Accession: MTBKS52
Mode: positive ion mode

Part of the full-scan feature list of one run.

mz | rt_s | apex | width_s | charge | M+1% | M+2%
182.967 | 4 | 1.2e1 | 4 | - | - | -
111.014 | 5 | 6.1e0 | 4 | - | - | -
159.970 | 6 | 9.1e0 | 4 | - | - | -
112.952 | 6 | 8.2e0 | 4 | - | - | -
117.935 | 7 | 2.2e1 | 8 | - | - | -
111.021 | 7 | 6.1e0 | 3 | - | - | -
158.000 | 9 | 1.9e1 | 6 | - | - | -
143.962 | 10 | 2.4e1 | 4 | - | - | -
258.884 | 11 | 1.4e1 | 6 | - | - | -
149.952 | 12 | 6.1e0 | 4 | - | - | -
145.927 | 12 | 2.2e1 | 7 | - | - | -
102.090 | 13 | 1.4e1 | 9 | - | - | -
107.952 | 13 | 7.7e0 | 2 | - | - | -
241.886 | 13 | 7.7e0 | 5 | - | - | -
156.967 | 14 | 1.0e1 | 6 | - | - | -
158.004 | 14 | 1.8e1 | 10 | - | - | -
112.955 | 15 | 1.0e1 | 4 | - | - | -
100.934 | 15 | 1.0e1 | 4 | - | - | -
149.946 | 15 | 7.1e0 | 4 | - | - | -
118.946 | 17 | 1.3e1 | 4 | - | - | -
112.958 | 18 | 1.2e1 | 5 | - | - | -
143.957 | 19 | 1.8e1 | 6 | - | - | -
146.936 | 19 | 6.1e0 | 5 | - | - | -
135.942 | 20 | 1.3e1 | 9 | - | - | -
258.881 | 21 | 1.3e1 | 9 | - | - | -
130.003 | 21 | 6.8e0 | 5 | - | - | -
186.959 | 22 | 2.3e1 | 7 | - | - | -
117.934 | 22 | 1.9e1 | 7 | - | - | -
111.974 | 22 | 7.7e0 | 4 | - | - | -
184.975 | 23 | 8.9e0 | 3 | - | - | -
114.974 | 23 | 8.1e0 | 7 | - | - | -
262.853 | 23 | 6.3e0 | 3 | - | - | -
117.939 | 25 | 2.1e1 | 3 | - | - | -
159.971 | 25 | 8.1e0 | 5 | - | - | -
114.971 | 26 | 1.0e1 | 5 | - | - | -
186.955 | 27 | 2.1e1 | 6 | - | - | -
157.999 | 27 | 1.3e1 | 5 | - | - | -
281.054 | 27 | 6.1e0 | 3 | - | - | -
142.966 | 28 | 1.4e1 | 3 | - | - | -
155.000 | 28 | 1.2e1 | 3 | - | - | -
102.094 | 28 | 8.1e0 | 7 | - | - | -
101.044 | 28 | 5.1e0 | 5 | - | - | -
143.959 | 29 | 1.9e1 | 4 | - | - | -
241.885 | 29 | 8.1e0 | 3 | - | - | -
100.933 | 32 | 6.1e0 | 5 | - | - | -
129.954 | 32 | 6.1e0 | 4 | - | - | -
145.937 | 32 | 2.2e1 | 3 | - | - | -
107.946 | 32 | 7.1e0 | 5 | - | - | -
102.087 | 34 | 9.1e0 | 6 | - | - | -
163.949 | 34 | 8.1e0 | 5 | - | - | -
128.949 | 35 | 3.1e1 | 6 | - | - | -
118.941 | 35 | 1.4e1 | 6 | - | - | -
130.969 | 36 | 3.4e1 | 7 | - | - | -
143.960 | 37 | 2.2e1 | 7 | - | - | -
112.955 | 37 | 9.1e0 | 4 | - | - | -
102.092 | 38 | 1.4e1 | 4 | - | - | -
135.948 | 38 | 1.2e1 | 5 | - | - | -
100.934 | 38 | 6.5e0 | 6 | - | - | -
102.009 | 39 | 6.8e0 | 6 | - | - | -
139.967 | 40 | 2.0e1 | 2 | - | - | -
146.164 | 41 | 2.5e1 | 4 | - | - | -
296.940 | 42 | 4.8e1 | 3 | - | - | -
100.023 | 42 | 4.7e1 | 4 | - | - | -
555.848 | 42 | 4.5e1 | 2 | - | - | -
441.875 | 42 | 4.3e1 | 4 | - | - | -
243.021 | 42 | 3.2e1 | 3 | - | - | -
610.864 | 42 | 2.3e1 | 3 | - | - | -
156.013 | 42 | 2.0e1 | 4 | - | - | -
903.759 | 42 | 9.1e0 | 4 | - | - | -
157.032 | 42 | 6.1e0 | 4 | - | - | -
385.916 | 43 | 5.6e1 | 3 | - | - | -
270.947 | 43 | 5.5e1 | 3 | - | - | -
700.784 | 43 | 5.0e1 | 4 | - | - | -
702.782 | 43 | 4.9e1 | 2 | - | - | -
256.938 | 43 | 4.6e1 | 4 | - | - | -
526.892 | 43 | 4.6e1 | 3 | - | - | -
446.825 | 43 | 3.9e1 | 3 | - | - | -
674.811 | 43 | 3.4e1 | 3 | - | - | -
110.264 | 43 | 2.4e1 | 3 | - | - | -
784.809 | 43 | 1.9e1 | 3 | - | - | -
383.933 | 43 | 5.8e1 | 4 | - | - | -
123.041 | 43 | 3.6e1 | 4 | - | - | -
105.004 | 43 | 2.9e1 | 3 | - | - | -
124.034 | 43 | 1.1e1 | 3 | - | - | -
149.956 | 44 | 2.3e1 | 5 | - | - | -
185.966 | 44 | 2.1e1 | 3 | - | - | -
116.984 | 44 | 2.1e1 | 4 | - | - | -
151.948 | 44 | 1.4e1 | 4 | - | - | -
1192.441 | 47 | 5.7e1 | 2 | - | - | -
947.546 | 47 | 5.5e1 | 2 | - | - | -
1015.541 | 47 | 4.6e1 | 4 | - | - | -
1334.398 | 47 | 4.6e1 | 2 | - | - | -
940.568 | 47 | 3.7e1 | 3 | - | - | -
1168.455 | 47 | 5.3e1 | 3 | - | - | -
1236.424 | 47 | 4.5e1 | 3 | - | - | -
1372.334 | 47 | 4.4e1 | 2 | - | - | -
999.514 | 47 | 4.2e1 | 2 | - | - | -
850.613 | 47 | 3.0e1 | 3 | - | - | -
1076.471 | 48 | 4.7e1 | 2 | - | - | -
963.530 | 48 | 3.5e1 | 3 | - | - | -
